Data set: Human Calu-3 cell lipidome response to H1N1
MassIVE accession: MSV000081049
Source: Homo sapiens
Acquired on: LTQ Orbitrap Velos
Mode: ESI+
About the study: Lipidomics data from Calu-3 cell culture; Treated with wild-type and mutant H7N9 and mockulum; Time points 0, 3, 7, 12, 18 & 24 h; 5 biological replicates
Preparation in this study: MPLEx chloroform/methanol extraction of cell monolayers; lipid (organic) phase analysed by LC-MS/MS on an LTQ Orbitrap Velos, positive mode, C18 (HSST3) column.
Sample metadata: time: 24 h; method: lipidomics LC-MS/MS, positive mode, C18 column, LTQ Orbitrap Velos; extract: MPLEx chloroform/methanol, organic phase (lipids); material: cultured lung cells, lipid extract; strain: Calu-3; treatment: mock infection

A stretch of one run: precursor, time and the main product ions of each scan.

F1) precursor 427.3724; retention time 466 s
m/z:
101.0584,111.0425,129.0529,147.0626,269.2071
rel_int:
53,100,60,5,6

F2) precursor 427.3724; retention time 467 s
m/z:
128.9755,269.1642,287.1852,367.0628,409.2729,410.2971
rel_int:
15,100,33,4,9,4

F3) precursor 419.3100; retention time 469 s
m/z:
85.1059,127.0636,148.9837,275.1981,293.1265,359.1628,383.3934,391.8240,401.2197,402.2002
rel_int:
16,47,17,100,54,12,7,7,25,13

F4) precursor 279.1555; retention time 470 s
m/z:
149.0159,166.9790,181.1636,205.0310,219.0053,221.0197,243.2429,247.0488,251.2230,261.1469
rel_int:
27,11,5,100,10,8,12,7,7,54

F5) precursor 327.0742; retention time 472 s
m/z:
175.0353,250.9791,266.9877,309.2281
rel_int:
8,100,5,13

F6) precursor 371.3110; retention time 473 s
m/z:
101.0585,111.0426,116.9664,129.0529,138.9907,195.0332,268.2599,268.9467,269.1262,361.9560
rel_int:
25,47,18,45,8,100,33,8,35,8

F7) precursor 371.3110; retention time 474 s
m/z:
128.9527,146.9412,241.1188,259.0963,268.2674,329.0616,353.1082,354.2184,355.0419
rel_int:
17,14,24,100,11,5,8,5,20

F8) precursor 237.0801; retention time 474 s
m/z:
116.9665,134.9768,191.0829,195.0333,209.0931,219.0773,227.9222,237.0791
rel_int:
58,8,7,100,6,4,4,8

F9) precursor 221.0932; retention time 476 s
m/z:
109.1172,118.9871,133.1110,147.1219,161.1186,163.1128,179.2164,180.1060,203.1666
rel_int:
11,11,16,23,20,10,4,16,100

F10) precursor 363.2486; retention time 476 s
m/z:
95.0833,102.0901,105.0322,149.0210,156.2060,213.0730,231.9185,271.9601,322.8472,332.8399
rel_int:
8,7,7,100,8,8,22,14,35,10

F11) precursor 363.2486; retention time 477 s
m/z:
99.0925,148.9616,247.0850,265.1833,303.0935,303.9474,305.1279,345.1758,346.0486
rel_int:
21,22,100,18,8,4,6,33,9

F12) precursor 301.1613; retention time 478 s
m/z:
191.0431,227.9210,229.9202,240.2286,240.9382,244.9937,278.8100,283.0726,283.1631,288.8047
rel_int:
8,10,24,80,6,100,9,8,5,6

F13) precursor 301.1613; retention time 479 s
m/z:
115.0050,133.1700,193.0761,203.1185,207.0150,227.1127,240.2552,245.0725,269.0834,283.2716
rel_int:
8,8,8,10,21,8,100,70,29,63

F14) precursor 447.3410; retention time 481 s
m/z:
149.0210,166.2034,179.0322,318.8550,351.7249,356.8936,358.8946,407.7828,417.7764,431.8446
rel_int:
36,7,21,17,7,11,52,100,21,7

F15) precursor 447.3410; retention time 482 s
m/z:
141.1826,289.1936,307.1999,384.1930,386.9612,389.2817,415.2546,429.2551,430.1967,431.1235
rel_int:
54,100,40,24,47,24,18,61,19,79

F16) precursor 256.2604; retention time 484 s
m/z:
159.1406,161.0478,183.1210,193.0803,214.8718,220.2123,221.2060,238.1855,239.0891,240.1255
rel_int:
11,20,11,7,12,9,21,94,100,18

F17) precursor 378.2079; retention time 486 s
m/z:
111.0244,265.1783,301.2043,320.3600,334.0350,337.1457,342.2408,343.3142,360.1923,361.1206
rel_int:
8,7,9,14,15,8,21,12,100,30

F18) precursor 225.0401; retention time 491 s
m/z:
100.1107,105.0322,109.0996,147.0418,165.0522,166.9547,179.0823,197.0926,209.0255,211.0049
rel_int:
14,100,7,12,12,23,7,15,78,45

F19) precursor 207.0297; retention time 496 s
m/z:
129.0153,149.0811,151.1486,163.9482,165.1267,165.9393,179.1520,189.1066,193.0394,203.1088
rel_int:
23,17,14,8,13,12,20,100,13,15

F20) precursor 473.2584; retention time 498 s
m/z:
388.2168,399.2510,413.1372,415.1653,417.2193,429.0107,438.3161,441.2829,455.1036,456.1639
rel_int:
33,23,52,18,28,22,14,16,100,16

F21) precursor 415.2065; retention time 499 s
m/z:
119.0271,127.0397,133.0105,259.1187,277.1629,279.0850,295.0703,355.0856,383.3170,397.1125
rel_int:
100,6,7,5,9,7,33,5,6,18

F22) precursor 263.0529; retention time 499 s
m/z:
104.9911,105.0321,128.9514,217.0971,220.9724,222.9724,235.1085,245.1477,245.1872,245.2216
rel_int:
9,100,12,8,17,7,10,8,11,11

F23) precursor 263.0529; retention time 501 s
m/z:
149.1040,151.1264,161.1844,189.1691,217.0470,219.0175,221.0990,227.2003,245.2402,246.1677
rel_int:
6,8,8,9,27,7,11,18,100,8

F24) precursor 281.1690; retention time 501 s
m/z:
104.9910,105.0322,109.1001,193.0620,203.0673,219.0768,245.0923,263.1031,263.1956,281.1682
rel_int:
3,4,1,1,2,2,4,5,3,100

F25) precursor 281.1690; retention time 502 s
m/z:
161.0228,179.1123,207.1265,225.2001,235.2096,245.1816,249.0731,253.1274,263.1322,264.2412
rel_int:
8,7,9,7,13,19,6,6,100,6

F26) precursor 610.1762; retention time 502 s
m/z:
147.1147,149.0424,163.0131,285.0055,286.0063,355.0650,356.0653,392.9839,422.9943,555.0861
rel_int:
21,10,12,13,10,10,15,11,100,36

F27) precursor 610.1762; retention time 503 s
m/z:
355.0566,356.0544,555.1110,593.1280,594.2929
rel_int:
28,48,100,7,5

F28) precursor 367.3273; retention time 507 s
m/z:
175.1699,247.1547,307.2859,308.9412,331.2742,335.1241,339.4078,340.0710,349.2469,350.2317
rel_int:
8,7,8,77,7,19,5,25,100,18

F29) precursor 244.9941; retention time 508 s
m/z:
98.9830,117.0085,147.0186,151.0134,163.0133,165.0288,178.9479,181.0234,244.9939
rel_int:
3,6,39,5,6,12,3,2,100

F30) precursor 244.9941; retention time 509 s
m/z:
134.9026,146.9274,163.0631,165.0341,171.1030,179.1392,187.1057,189.0897,203.1234,227.1587
rel_int:
6,100,23,14,11,9,13,10,9,37
